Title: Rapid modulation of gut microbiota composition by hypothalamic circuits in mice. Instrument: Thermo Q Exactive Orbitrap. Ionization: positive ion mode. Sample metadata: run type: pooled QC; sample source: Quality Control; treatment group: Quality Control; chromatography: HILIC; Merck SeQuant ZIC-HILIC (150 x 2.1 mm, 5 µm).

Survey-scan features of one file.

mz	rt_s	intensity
104.0706	1192	1.6e6
124.1001	1192	6.5e5
86.0964	1192	5.1e5
176.1135	1192	3.8e5
372.3104	1192	2.9e5
148.0604	1192	2.7e5
125.0759	1192	2.0e5
133.0317	1192	1.5e5
83.0805	1192	1.4e5
128.1070	1192	1.4e5
158.1175	1192	1.1e5
140.0705	1192	1.0e5
122.0272	1192	9.7e4
142.0862	1192	9.5e4
121.0688	1192	9.3e4
111.0442	1192	9.1e4
138.1157	1192	8.8e4
170.0811	1192	6.9e4
231.1702	1192	5.9e4
156.1019	1192	5.8e4
355.2834	1192	5.2e4
230.9149	1192	5.0e4
129.1047	1192	5.0e4
186.0873	1192	4.9e4
374.3261	1192	4.4e4
353.2681	1192	4.4e4
217.1046	1192	3.9e4
148.0869	1192	3.7e4
182.1176	1192	3.7e4
120.0905	1192	3.5e4
110.0600	1195	1.3e5
126.0914	1195	7.9e4
208.9183	1195	7.7e4
182.1539	1195	5.7e4
150.0914	1195	5.0e4
217.1546	1195	5.0e4
150.1277	1195	4.8e4
354.2786	1195	4.0e4
202.1185	1195	4.0e4
181.8993	1195	4.0e4
